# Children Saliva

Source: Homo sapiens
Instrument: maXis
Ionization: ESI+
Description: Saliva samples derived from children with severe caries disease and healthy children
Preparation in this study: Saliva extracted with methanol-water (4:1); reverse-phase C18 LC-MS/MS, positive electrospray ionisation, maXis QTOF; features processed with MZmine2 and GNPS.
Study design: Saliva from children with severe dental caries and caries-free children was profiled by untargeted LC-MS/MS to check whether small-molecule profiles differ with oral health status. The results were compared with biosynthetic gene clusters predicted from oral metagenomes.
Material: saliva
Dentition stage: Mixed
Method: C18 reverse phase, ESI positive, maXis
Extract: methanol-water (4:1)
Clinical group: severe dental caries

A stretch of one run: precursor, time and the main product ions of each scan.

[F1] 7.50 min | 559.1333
559.1316 / 100, 373.0984 / 6, 371.1019 / 6, 357.0689 / 5, 374.1049 / 4, 557.3271 / 4, 225.0624 / 3, 224.0642 / 2, 299.0857 / 2, 139.0228 / 2, 190.9162 / 2, 199.1655 / 2, 372.1063 / 2, 371.2060 / 2, 255.2018 / 2, 556.1998 / 2, 286.2461 / 2, 394.6857 / 2

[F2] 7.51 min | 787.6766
184.0728 / 100, 787.6691 / 34, 185.0776 / 17, 371.1614 / 8, 749.4980 / 7, 184.1031 / 6, 442.3035 / 5, 510.1836 / 5, 534.2280 / 5, 467.3186 / 5, 567.2579 / 5, 785.5814 / 5, 222.1714 / 5, 343.1827 / 5, 456.2868 / 4, 427.2338 / 4, 433.2977 / 4, 666.3595 / 4

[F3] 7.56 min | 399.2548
399.2535 / 100, 397.2756 / 42, 315.1685 / 16, 356.1844 / 14, 351.1975 / 12, 329.1749 / 11, 333.1665 / 9, 156.9952 / 9, 374.2071 / 8, 375.2011 / 8, 359.2894 / 8, 335.1748 / 7, 191.0003 / 7, 353.1860 / 6, 352.1904 / 6, 345.3083 / 6, 234.2018 / 6, 370.1959 / 6

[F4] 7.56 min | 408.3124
250.1744 / 100, 307.1944 / 97, 184.0709 / 81, 408.3141 / 77, 264.2656 / 63, 266.1763 / 60, 267.1839 / 44, 389.3077 / 44, 221.1747 / 43, 334.2893 / 42, 309.1936 / 42, 369.2911 / 42, 142.0372 / 39, 119.0845 / 38, 81.0195 / 37, 222.1842 / 35, 315.3069 / 34, 369.2606 / 34

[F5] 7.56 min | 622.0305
622.0309 / 100, 604.3442 / 13, 540.0034 / 10, 331.9575 / 7, 605.3558 / 7, 477.9785 / 6, 227.9224 / 4, 418.1408 / 4, 130.0854 / 4, 393.9697 / 4, 269.9389 / 4, 476.0312 / 3, 352.9438 / 3, 619.5394 / 3, 319.1662 / 3, 334.9562 / 3, 606.3490 / 3, 620.4305 / 3

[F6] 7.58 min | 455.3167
455.3200 / 100, 215.1064 / 15, 453.2977 / 7, 249.1277 / 7, 136.9987 / 5, 453.3525 / 5, 263.1991 / 4, 147.1232 / 3, 333.2484 / 3, 415.2903 / 3, 256.1322 / 3, 295.1953 / 3, 435.3821 / 2, 312.1738 / 2, 317.3152 / 2, 201.1533 / 2, 215.2419 / 2, 268.0357 / 2

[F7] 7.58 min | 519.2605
517.4730 / 100, 519.2564 / 68, 444.3861 / 27, 446.3923 / 16, 363.1745 / 16, 419.2364 / 15, 475.2986 / 12, 251.0419 / 10, 378.3387 / 10, 123.1129 / 10, 476.2947 / 9, 307.1087 / 7, 445.3882 / 6, 447.4083 / 5, 465.2455 / 4, 208.1383 / 4, 166.0858 / 4, 427.3825 / 4

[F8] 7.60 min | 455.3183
455.3194 / 100, 215.1059 / 17, 453.3020 / 10, 137.0060 / 4, 407.8725 / 4, 235.2181 / 3, 303.8007 / 3, 216.1142 / 3, 132.0783 / 3, 413.2620 / 3, 124.9939 / 3, 269.0313 / 3, 199.0585 / 3, 257.1542 / 3, 271.2222 / 3, 107.0128 / 3, 231.0247 / 3, 241.0901 / 3

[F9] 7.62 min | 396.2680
396.2680 / 100, 84.0795 / 53, 210.0664 / 31, 337.2492 / 30, 331.1994 / 24, 184.0763 / 24, 278.9056 / 20, 210.1850 / 19, 86.0988 / 19, 265.2677 / 19, 125.0021 / 16, 372.1895 / 16, 279.1226 / 16, 158.9739 / 16, 173.0108 / 16, 356.0945 / 16, 130.1626 / 15, 309.2242 / 15

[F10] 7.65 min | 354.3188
331.3028 / 100, 354.3163 / 91, 313.2903 / 26, 332.3008 / 25, 125.1500 / 21, 167.1339 / 13, 297.2148 / 13, 296.2742 / 12, 147.0844 / 12, 337.3033 / 12, 100.0611 / 11, 243.2103 / 11, 121.1043 / 11, 131.0910 / 11, 272.2605 / 11, 310.3156 / 10, 109.1010 / 9, 205.8835 / 9

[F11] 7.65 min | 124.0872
124.0860 / 100, 123.1166 / 8, 123.0861 / 8, 124.0454 / 6

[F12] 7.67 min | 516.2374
304.0090 / 100, 331.0215 / 30, 499.2064 / 23, 446.3974 / 23, 500.2136 / 14, 123.1161 / 14, 288.0151 / 11, 305.0137 / 11, 472.1986 / 10, 313.0030 / 10, 227.0367 / 9, 444.3821 / 8, 305.9996 / 7, 187.0147 / 7, 380.3470 / 6, 475.1951 / 6, 306.0562 / 5, 333.0161 / 5

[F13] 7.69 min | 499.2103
304.0108 / 100, 288.0170 / 12, 305.0116 / 10, 472.1924 / 9, 313.0114 / 9, 187.0211 / 8, 331.0194 / 8, 497.2810 / 7, 306.0185 / 6, 332.0226 / 6, 227.0411 / 5, 333.0203 / 3, 473.1995 / 3, 314.0121 / 3, 289.0171 / 3

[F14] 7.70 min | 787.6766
184.0718 / 100, 787.6669 / 39, 785.6403 / 8, 185.0753 / 7, 523.2111 / 6, 785.5958 / 6, 391.2795 / 6, 454.3125 / 5, 785.2110 / 5, 195.1028 / 5, 459.2507 / 5, 557.0042 / 5, 419.2256 / 5, 580.0146 / 4, 181.0985 / 4, 264.2637 / 4, 365.1037 / 4, 724.3133 / 4

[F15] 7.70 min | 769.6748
769.6758 / 100, 178.9987 / 37, 214.9809 / 12, 179.9987 / 11, 455.2859 / 11, 195.0025 / 8, 449.2995 / 8, 210.9850 / 8, 215.0085 / 8, 281.1074 / 8, 445.7974 / 8, 165.0307 / 8, 251.0517 / 7, 284.0757 / 7, 306.0977 / 7, 426.0298 / 7, 195.0338 / 7, 517.4020 / 7

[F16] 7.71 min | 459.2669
459.2679 / 100, 403.2044 / 92, 291.0760 / 71, 347.1386 / 65, 348.1487 / 20, 404.2088 / 18, 292.0711 / 13, 457.3191 / 13, 147.1015 / 10, 193.1001 / 9, 253.1001 / 9, 171.0129 / 7, 147.1192 / 7, 108.0848 / 7, 364.3827 / 7, 195.1360 / 7, 293.0903 / 6, 333.2689 / 6

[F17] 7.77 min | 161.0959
161.0941 / 100, 133.0648 / 22, 143.0845 / 17, 134.0704 / 14, 133.0940 / 4

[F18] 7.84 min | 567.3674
567.3682 / 100, 279.1919 / 69, 277.1761 / 69, 330.1845 / 30, 329.1829 / 29, 313.1861 / 29, 327.1590 / 28, 505.3657 / 15, 125.0726 / 14, 268.2282 / 14, 111.1223 / 13, 280.1895 / 13, 525.2995 / 13, 502.1382 / 12, 547.4258 / 12, 533.2684 / 11, 278.1736 / 11, 233.1475 / 11

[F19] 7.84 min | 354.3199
331.3018 / 100, 249.1866 / 60, 354.3214 / 57, 177.0947 / 27, 352.3542 / 23, 332.2992 / 22, 155.1872 / 19, 314.3043 / 17, 176.1220 / 15, 83.0857 / 14, 113.0800 / 14, 285.2630 / 14, 145.1024 / 13, 211.1880 / 13, 111.0639 / 11, 296.2920 / 11, 166.0955 / 11, 192.1159 / 10

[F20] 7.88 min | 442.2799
442.2762 / 100, 169.0287 / 20, 139.1097 / 17, 424.2742 / 14, 117.0908 / 12, 182.1610 / 11, 231.0250 / 11, 251.8771 / 11, 137.0406 / 10, 201.0401 / 9, 137.0795 / 9, 426.3411 / 9, 234.1269 / 9, 107.0398 / 8, 162.9078 / 8, 268.0954 / 8, 422.3180 / 8, 224.2018 / 7

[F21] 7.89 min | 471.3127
469.3038 / 100, 469.3629 / 89, 263.0424 / 76, 417.2243 / 64, 469.1877 / 51, 163.1471 / 48, 361.1562 / 47, 201.1181 / 43, 213.1448 / 41, 305.0974 / 41, 307.1099 / 39, 209.0057 / 39, 299.2585 / 37, 228.1168 / 35, 425.7659 / 35, 427.3138 / 35, 284.1351 / 34, 346.2115 / 34

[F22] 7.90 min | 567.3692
567.3723 / 100, 327.1594 / 60, 277.1750 / 58, 279.1974 / 21, 329.1745 / 20, 278.1801 / 19, 328.1579 / 13, 275.1581 / 10, 565.3536 / 6, 525.3197 / 6, 410.2569 / 5, 564.3819 / 5, 311.2933 / 5, 191.1756 / 5, 292.1147 / 5, 309.3284 / 4, 529.4584 / 4, 280.1961 / 4

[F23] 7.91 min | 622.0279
622.0270 / 100, 540.0027 / 13, 331.9554 / 12, 393.9793 / 11, 193.0553 / 11, 101.0703 / 11, 475.9948 / 10, 209.0440 / 9, 310.3011 / 8, 251.1752 / 7, 276.1841 / 7, 151.1102 / 6, 227.9250 / 6, 185.1526 / 6, 285.1575 / 6, 446.0504 / 6, 527.1505 / 6, 229.9120 / 6

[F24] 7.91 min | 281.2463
111.1143 / 100, 281.2467 / 81, 97.1014 / 73, 263.2330 / 30

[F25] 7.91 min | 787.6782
184.0722 / 100, 185.0819 / 13, 104.1075 / 8, 98.9878 / 8, 367.2738 / 8, 629.5262 / 7, 335.1631 / 7, 264.0979 / 7, 244.1372 / 6, 533.3755 / 6, 783.7333 / 5, 769.6911 / 5, 459.3769 / 5, 657.3489 / 5, 374.0331 / 5, 590.2542 / 5, 621.1873 / 5, 363.1755 / 4

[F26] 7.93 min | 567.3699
567.3688 / 100, 277.1815 / 49, 278.1785 / 29, 328.1658 / 13, 327.1552 / 11, 279.1855 / 10, 329.1636 / 10, 351.1935 / 7, 97.1012 / 7, 481.2773 / 7, 523.1916 / 7, 565.4109 / 7, 211.0197 / 7, 304.0150 / 6, 281.2886 / 6, 551.4321 / 6, 120.9969 / 6, 363.1733 / 6

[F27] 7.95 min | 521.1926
521.1901 / 100, 519.3299 / 7, 519.3570 / 6, 519.4980 / 2, 464.2776 / 2, 519.5458 / 2, 324.1898 / 2, 446.4017 / 2, 229.1791 / 2, 391.1917 / 2, 279.1090 / 2, 311.1635 / 2, 401.8118 / 2, 123.1167 / 2, 307.0182 / 2, 315.0154 / 2, 222.0846 / 1, 334.9867 / 1

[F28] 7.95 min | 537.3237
537.3196 / 100, 282.2759 / 7, 179.1380 / 7, 535.4327 / 7, 534.5124 / 6, 497.4495 / 6, 497.2693 / 6, 432.3255 / 5, 454.3293 / 5, 173.1325 / 5, 195.1433 / 5, 535.3745 / 5, 517.1187 / 5, 137.0506 / 4, 133.0858 / 4, 213.1136 / 4, 189.0853 / 4, 350.0832 / 4

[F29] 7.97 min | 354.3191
354.3178 / 100, 331.3011 / 92, 313.2928 / 25, 249.1840 / 23, 332.3023 / 15, 352.2872 / 9, 77.0016 / 8, 334.3058 / 8, 99.0606 / 7, 314.3005 / 7, 127.0970 / 6, 85.1004 / 6, 95.0884 / 6, 131.0317 / 6, 75.0245 / 5, 129.0688 / 5, 101.0401 / 5, 177.0858 / 5

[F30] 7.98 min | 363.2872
363.2875 / 100, 361.2728 / 41, 361.3353 / 26, 189.1604 / 17, 361.3640 / 17, 211.1164 / 15, 245.2191 / 13, 169.0621 / 12, 196.9978 / 12, 233.1735 / 11, 324.1797 / 11, 321.2794 / 11, 287.2637 / 9, 96.0865 / 8, 233.1351 / 7, 343.3072 / 7, 219.2070 / 4

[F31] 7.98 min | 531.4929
531.4872 / 100, 163.0708 / 93, 497.3822 / 62, 239.1239 / 42, 421.3276 / 35, 458.3977 / 23, 209.1195 / 23, 422.3305 / 21, 498.3742 / 20, 151.1460 / 19, 363.1665 / 19, 392.3553 / 16, 207.0972 / 14, 529.4818 / 13, 157.0947 / 12, 101.0693 / 11, 499.4013 / 11, 439.3363 / 11

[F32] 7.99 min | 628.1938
371.1002 / 100, 355.0668 / 63, 372.1009 / 34, 223.0618 / 33, 299.0608 / 32, 445.1224 / 20, 373.0981 / 16, 297.0826 / 16, 267.0030 / 16, 281.0473 / 14, 285.0076 / 14, 356.0681 / 14, 225.0424 / 14, 207.0290 / 13, 446.1180 / 11, 341.0215 / 10, 357.0674 / 9, 224.0643 / 8

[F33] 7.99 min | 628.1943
371.1006 / 100, 355.0681 / 67, 223.0629 / 37, 372.1028 / 29, 281.0489 / 29, 267.0013 / 26, 299.0596 / 22, 445.1195 / 21, 373.0964 / 20, 285.0101 / 18, 357.0656 / 15, 356.0706 / 14, 225.0389 / 14, 446.1173 / 14, 297.0826 / 11, 359.0281 / 10, 265.0197 / 10, 341.0167 / 9

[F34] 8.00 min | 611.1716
371.1009 / 100, 355.0686 / 79, 372.1000 / 41, 223.0640 / 31, 356.0713 / 29, 285.0110 / 21, 268.0024 / 20, 299.0606 / 18, 373.0942 / 17, 225.0417 / 16, 445.1255 / 16, 357.0626 / 15, 359.0252 / 12, 429.0935 / 12, 267.0015 / 11, 281.0507 / 11, 430.0840 / 10, 297.0779 / 10

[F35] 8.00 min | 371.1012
355.0673 / 100, 285.0074 / 49, 356.0648 / 36, 369.4179 / 36, 353.2881 / 32, 267.9944 / 30, 357.0727 / 24, 285.0491 / 23, 250.9712 / 22, 269.2280 / 22, 197.0943 / 22, 195.0282 / 20, 371.1036 / 20, 117.0706 / 20, 336.3137 / 18, 193.2020 / 18, 353.3464 / 17, 151.0973 / 17

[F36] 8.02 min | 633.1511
633.1478 / 100, 373.0949 / 10, 371.0980 / 8, 355.0672 / 8, 357.0718 / 7, 268.9975 / 7, 374.1010 / 5, 358.0717 / 5, 228.1387 / 4, 447.1234 / 4, 326.0384 / 4, 372.0989 / 4, 215.0473 / 4, 225.0419 / 3, 227.0682 / 3, 360.0211 / 3, 306.2523 / 3, 631.4057 / 3

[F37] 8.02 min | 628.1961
371.0982 / 100, 355.0747 / 64, 223.0611 / 47, 299.0636 / 31, 373.1030 / 29, 446.1230 / 29, 285.0103 / 22, 110.0722 / 19, 372.0998 / 18, 101.0735 / 16, 297.0837 / 15, 266.9928 / 14, 626.4362 / 14, 225.0397 / 14, 281.0508 / 13, 189.0390 / 13, 389.1060 / 12, 445.1237 / 12

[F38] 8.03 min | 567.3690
327.1555 / 100, 279.1941 / 84, 381.2141 / 59, 567.3668 / 51, 193.0137 / 49, 329.1720 / 47, 122.0019 / 42, 195.0178 / 41, 145.0330 / 38, 227.1611 / 38, 111.1197 / 37, 503.9682 / 36, 239.1618 / 36, 282.1685 / 35, 282.2810 / 34, 223.1319 / 33, 379.2111 / 31, 382.2236 / 29

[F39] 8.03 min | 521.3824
521.3766 / 100, 123.1159 / 22, 519.2498 / 20, 519.4872 / 16, 519.3419 / 15, 169.0287 / 14, 477.3027 / 14, 182.1358 / 13, 361.3158 / 13, 340.3113 / 12, 345.2873 / 12, 494.8950 / 11, 441.2240 / 11, 518.4907 / 10, 350.1493 / 10, 479.2644 / 10, 503.5118 / 9, 509.3929 / 8

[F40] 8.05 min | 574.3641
515.3282 / 100, 537.3089 / 65, 403.2028 / 52, 516.3334 / 49, 347.1382 / 23, 291.0777 / 19, 459.2719 / 18, 404.2085 / 14, 197.0323 / 13, 571.5189 / 12, 515.4291 / 8, 239.1116 / 7, 123.1158 / 7, 517.3384 / 6, 268.1121 / 6, 330.1934 / 5, 405.2123 / 5, 500.4403 / 5

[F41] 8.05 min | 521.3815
521.3783 / 100, 312.1686 / 20, 321.2508 / 14, 519.3278 / 8, 518.3273 / 7, 400.2443 / 7, 267.2332 / 6, 432.1976 / 6, 501.4051 / 6, 309.0078 / 5, 479.3109 / 5, 96.9208 / 5, 233.1524 / 5, 189.8589 / 5, 223.0574 / 5, 376.3050 / 5, 168.1796 / 5, 375.2566 / 5

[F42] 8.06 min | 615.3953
101.0705 / 100, 135.0639 / 18, 288.0891 / 14, 537.3034 / 14, 537.3705 / 14, 307.2220 / 14, 175.0727 / 11, 547.4536 / 11, 223.2590 / 11, 235.0138 / 11, 325.2323 / 10, 399.2842 / 10, 537.0714 / 10, 359.0707 / 10, 176.9849 / 9, 180.9894 / 9, 193.1322 / 9, 539.0219 / 9

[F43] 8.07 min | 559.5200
559.5200 / 100, 486.4315 / 22, 123.1150 / 11, 420.3832 / 9, 487.4284 / 8, 515.3300 / 5, 421.3871 / 4, 488.4526 / 4, 403.2031 / 4, 557.3466 / 3, 120.9969 / 2, 183.1751 / 2, 459.2628 / 2, 489.4423 / 2, 516.3420 / 2, 109.0989 / 2, 375.3670 / 2, 468.4193 / 2

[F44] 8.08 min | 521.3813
521.3807 / 100, 281.1183 / 6, 321.2415 / 6, 442.1163 / 6, 519.4856 / 5, 519.3137 / 4, 312.1718 / 4, 519.3643 / 4, 322.2455 / 4, 217.1228 / 3, 140.9794 / 3, 419.0949 / 3, 447.4106 / 3, 276.9442 / 3, 477.2965 / 3, 236.9169 / 3, 300.9832 / 3, 413.1844 / 3

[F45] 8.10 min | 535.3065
535.3037 / 100, 515.4146 / 53, 533.3723 / 39, 246.1252 / 39, 363.1683 / 33, 312.1672 / 26, 282.2788 / 21, 123.1174 / 20, 467.2586 / 19, 299.3124 / 18, 475.3011 / 17, 287.1835 / 17, 347.1472 / 17, 356.0612 / 17, 183.1048 / 16, 496.0500 / 15, 533.4865 / 15, 120.9941 / 15

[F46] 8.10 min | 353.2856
353.2812 / 100, 331.3038 / 21, 313.2854 / 14, 113.0796 / 14, 125.1325 / 11, 351.3275 / 11, 181.1964 / 9, 337.3334 / 9, 163.1501 / 8, 351.1820 / 8, 316.3126 / 8, 237.1248 / 7, 349.3081 / 7, 140.1475 / 7, 351.2192 / 6, 141.1603 / 6, 299.2656 / 5, 333.3259 / 5

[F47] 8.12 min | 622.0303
622.0294 / 100, 540.0115 / 9, 393.9662 / 8, 270.9259 / 7, 248.9889 / 6, 225.9310 / 6, 619.5345 / 6, 619.4556 / 6, 364.2078 / 5, 323.2661 / 5, 274.9323 / 5, 101.0695 / 5, 228.9081 / 5, 455.9809 / 5, 109.0786 / 4, 497.3878 / 4, 249.0830 / 4, 476.0075 / 4

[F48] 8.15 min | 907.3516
907.3470 / 100, 601.4849 / 64, 433.2901 / 36, 178.9956 / 23, 602.4863 / 20, 305.9725 / 19, 394.1776 / 19, 745.5789 / 16, 433.3179 / 16, 197.0071 / 15, 457.3745 / 15, 499.3615 / 15, 470.4166 / 15, 562.3723 / 14, 197.2289 / 13, 622.9661 / 13, 905.8169 / 13, 279.2311 / 12

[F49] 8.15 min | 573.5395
500.4483 / 100, 571.5265 / 97, 123.1143 / 62, 571.4005 / 58, 533.3089 / 38, 501.4490 / 35, 499.4400 / 34, 355.2768 / 32, 434.4015 / 32, 145.0957 / 31, 528.9990 / 31, 228.1157 / 30, 291.0690 / 30, 528.1214 / 30, 93.0658 / 28, 571.3649 / 28, 536.4305 / 27, 238.1368 / 26

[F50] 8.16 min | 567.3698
567.3672 / 100, 277.1761 / 77, 327.1595 / 19, 278.1780 / 15, 279.1939 / 7, 385.1955 / 7, 257.2092 / 7, 549.4052 / 6, 328.1623 / 5, 310.3148 / 5, 550.5981 / 5, 183.1728 / 4, 387.3365 / 4, 565.4073 / 4, 314.1776 / 4, 277.1398 / 4, 565.4619 / 4, 325.1597 / 4

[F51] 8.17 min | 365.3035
365.3040 / 100, 363.2850 / 20, 347.3266 / 13, 123.0743 / 10, 109.1045 / 9, 363.3177 / 9, 175.1523 / 8, 195.2333 / 8, 123.1199 / 7, 159.1126 / 7, 313.9225 / 7, 178.1741 / 6, 265.1446 / 6, 185.8899 / 6, 151.1450 / 6, 247.2515 / 6, 139.1440 / 6, 225.0527 / 6

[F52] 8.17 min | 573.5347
573.5320 / 100, 571.5170 / 34, 500.4459 / 27, 571.3963 / 24, 101.0723 / 12, 501.4532 / 11, 213.0073 / 9, 498.4441 / 8, 261.1385 / 8, 227.1814 / 8, 84.0724 / 8, 570.3925 / 7, 181.0529 / 7, 186.1523 / 7, 186.1192 / 7, 384.3026 / 7, 436.4105 / 7, 529.3858 / 7

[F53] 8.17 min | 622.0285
622.0291 / 100, 619.4518 / 10, 393.9722 / 8, 269.9269 / 7, 540.0072 / 6, 577.3682 / 5, 291.9472 / 5, 479.4348 / 5, 324.2996 / 5, 223.9335 / 4, 250.0860 / 4, 419.1270 / 4, 439.3298 / 4, 329.9504 / 4, 619.4944 / 4, 423.3054 / 4, 214.9956 / 4, 510.2846 / 4

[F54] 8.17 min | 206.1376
206.1373 / 100, 102.0459 / 13, 170.1155 / 12, 155.9940 / 10, 137.9822 / 8

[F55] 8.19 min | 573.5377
573.5321 / 100, 571.5220 / 19, 570.3819 / 12, 123.1154 / 10, 330.1780 / 7, 571.3969 / 6, 117.9672 / 6, 169.1622 / 6, 434.3996 / 6, 499.4298 / 5, 512.4744 / 5, 280.1891 / 5, 500.4432 / 5, 337.2565 / 4, 97.1006 / 4, 233.0744 / 4, 529.3824 / 4, 237.1820 / 4

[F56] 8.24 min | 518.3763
473.3164 / 100, 361.1920 / 69, 417.2533 / 37, 518.3740 / 31, 305.1303 / 29, 249.0671 / 28, 474.3206 / 20, 418.2555 / 16, 362.1923 / 9, 499.2454 / 7, 443.1782 / 4, 427.1410 / 4, 457.2903 / 4, 516.4139 / 4, 250.0735 / 4, 475.3101 / 4, 363.1976 / 3

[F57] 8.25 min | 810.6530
473.3172 / 100, 184.0740 / 46, 361.1918 / 33, 474.3216 / 24, 417.2548 / 21, 769.6763 / 18, 770.6742 / 15, 305.1326 / 13, 362.1969 / 12, 249.0706 / 11, 418.2517 / 9, 475.3202 / 5, 771.6610 / 5, 194.9922 / 5, 213.0082 / 4, 449.2845 / 3, 306.1328 / 3, 197.0134 / 3

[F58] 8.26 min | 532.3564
473.3162 / 100, 361.1928 / 88, 417.2537 / 49, 474.3181 / 34, 249.0663 / 29, 305.1275 / 23, 418.2521 / 17, 513.3508 / 14, 306.1368 / 11, 475.3362 / 11, 495.3020 / 10, 418.2257 / 9, 475.2990 / 8, 167.0313 / 8, 401.2185 / 8, 138.0505 / 7, 401.2542 / 7, 471.8027 / 6

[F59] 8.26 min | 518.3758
516.3362 / 100, 515.3360 / 85, 361.1955 / 15, 417.2565 / 14, 473.3168 / 14, 277.1321 / 7, 459.2988 / 7, 215.1383 / 6, 443.1786 / 6, 463.2917 / 6, 207.1753 / 5, 294.0132 / 5, 500.2354 / 5, 445.2614 / 4, 347.1808 / 4, 514.3975 / 4, 469.3146 / 4, 105.0716 / 4

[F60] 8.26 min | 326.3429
326.3414 / 100, 107.1023 / 20, 285.9186 / 19, 195.1763 / 16, 147.1207 / 15, 233.8997 / 15, 324.2423 / 14, 262.9084 / 13, 286.2704 / 13, 135.1227 / 13, 211.1260 / 12, 296.9992 / 12, 269.2827 / 11, 239.2359 / 11, 238.0842 / 11, 285.2585 / 10, 111.1194 / 8, 307.2857 / 5

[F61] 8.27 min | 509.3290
509.3269 / 100, 475.3378 / 77, 507.3614 / 69, 492.0534 / 68, 402.9839 / 38, 292.1902 / 38, 490.0632 / 33, 495.3607 / 32, 239.1166 / 30, 421.9926 / 30, 195.1492 / 28, 94.0738 / 27, 437.2883 / 27, 165.1765 / 25, 423.0190 / 25, 177.0231 / 25, 237.1471 / 25, 491.0951 / 24

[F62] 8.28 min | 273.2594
163.1488 / 100, 192.1831 / 54, 111.1123 / 51, 199.0829 / 36, 164.1514 / 26, 196.2104 / 26, 189.1604 / 25, 81.1160 / 23, 203.1809 / 15

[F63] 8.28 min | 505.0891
400.9835 / 100, 489.0529 / 89, 347.1822 / 69, 459.3040 / 61, 490.0576 / 54, 419.0009 / 42, 235.0554 / 25, 491.0765 / 24, 203.1803 / 23, 477.2819 / 22, 402.9689 / 22, 207.0351 / 21, 384.9555 / 21, 505.0869 / 19, 385.3219 / 18, 420.9908 / 18, 490.9685 / 18, 403.2314 / 18

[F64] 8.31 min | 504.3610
504.3630 / 100, 347.1746 / 58, 291.1142 / 36, 235.0530 / 26, 459.2961 / 25, 348.1820 / 14, 403.2334 / 13, 400.9789 / 11, 460.3080 / 11, 219.0817 / 10, 418.9913 / 9, 489.3084 / 9, 101.0711 / 9, 292.1262 / 9, 157.0818 / 8, 489.0854 / 8, 489.0565 / 8, 316.1893 / 8

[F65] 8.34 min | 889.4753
431.1787 / 100, 432.1803 / 28, 470.3089 / 19, 423.3448 / 11, 433.1706 / 8, 195.1419 / 7, 469.3581 / 6, 416.1535 / 6, 281.0562 / 6, 445.3237 / 6, 470.3490 / 6, 490.3159 / 6, 508.3561 / 5, 783.5721 / 5, 391.3214 / 5, 461.4216 / 5, 871.0579 / 5, 467.3558 / 5

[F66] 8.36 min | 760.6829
423.3468 / 100, 195.1378 / 54, 255.1585 / 50, 338.3423 / 46, 424.3490 / 31, 339.3459 / 15, 760.6732 / 10, 256.1623 / 7, 321.3150 / 7, 425.3531 / 5, 196.1408 / 4, 199.0952 / 3

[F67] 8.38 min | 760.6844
338.3406 / 100, 509.2949 / 56, 423.3593 / 54, 677.4963 / 42, 240.0072 / 35, 568.1631 / 34, 239.0037 / 31, 192.9801 / 31, 407.1837 / 31, 678.4977 / 29, 433.2783 / 29, 238.9742 / 27, 83.0845 / 26, 477.3354 / 26, 601.4732 / 25, 323.1000 / 24, 357.0803 / 24, 602.4805 / 23

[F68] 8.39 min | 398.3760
338.3427 / 100, 339.3432 / 56, 300.2748 / 22, 340.3198 / 19, 97.1009 / 18, 281.2166 / 18, 128.0990 / 17, 111.0735 / 17, 179.1762 / 16, 198.1858 / 16, 239.2044 / 16, 229.1561 / 16, 340.3886 / 16, 128.0681 / 15, 320.2992 / 15, 363.2666 / 15, 167.1351 / 14, 351.1757 / 14

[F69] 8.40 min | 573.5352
573.5352 / 100, 571.4003 / 51, 123.1166 / 20, 500.4367 / 11, 434.3983 / 8, 475.3023 / 7, 571.1459 / 6, 502.4568 / 6, 571.5255 / 5, 571.1223 / 5, 571.3381 / 5, 503.4630 / 5, 387.1987 / 4, 308.1848 / 4, 109.0743 / 4, 383.1241 / 4, 257.2178 / 4, 287.2538 / 4

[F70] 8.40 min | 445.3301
445.3240 / 100, 443.3437 / 26, 443.3088 / 19, 135.1186 / 17, 223.0639 / 15, 403.3680 / 14, 189.1251 / 12, 194.1921 / 11, 201.1200 / 11, 161.1279 / 11, 231.2331 / 11, 182.0737 / 10, 411.3594 / 10, 341.0103 / 10, 326.0020 / 10, 222.0934 / 9, 406.3647 / 9, 428.3657 / 9

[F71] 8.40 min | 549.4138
549.4086 / 100, 487.3344 / 73, 509.3164 / 70, 375.2112 / 41, 510.3169 / 34, 431.2687 / 27, 488.3380 / 23, 432.2694 / 22, 319.1468 / 15, 376.2123 / 15, 547.4012 / 14, 320.1598 / 13, 263.0847 / 13, 547.5212 / 11, 529.3993 / 9, 547.3461 / 9, 489.3323 / 8, 547.1220 / 8

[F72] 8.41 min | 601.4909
601.4879 / 100, 179.0009 / 31, 194.9946 / 25, 599.4597 / 20, 375.2076 / 15, 162.9709 / 15, 528.4719 / 13, 291.2122 / 11, 489.1044 / 11, 390.2939 / 11, 109.0756 / 10, 110.0737 / 10, 340.2977 / 10, 225.0687 / 10, 599.3236 / 10, 173.1281 / 9, 487.3308 / 9, 180.0254 / 9

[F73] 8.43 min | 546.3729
487.3311 / 100, 375.2073 / 61, 263.0828 / 39, 488.3331 / 31, 431.2710 / 29, 319.1463 / 23, 377.1725 / 14, 376.2057 / 12, 432.2735 / 11, 509.3105 / 9, 489.3338 / 8, 307.1965 / 8, 377.2139 / 7, 175.0069 / 7, 241.2107 / 6, 120.9946 / 6, 276.0906 / 6, 361.1931 / 5

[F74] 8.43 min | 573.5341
573.5335 / 100, 207.0967 / 58, 571.4003 / 51, 541.4115 / 35, 177.0864 / 31, 283.1471 / 29, 513.3414 / 21, 253.1418 / 16, 123.1162 / 15, 465.3448 / 15, 535.3254 / 15, 542.4208 / 14, 457.2839 / 13, 329.1989 / 12, 502.4650 / 12, 208.0992 / 12, 500.4447 / 11, 178.0908 / 9
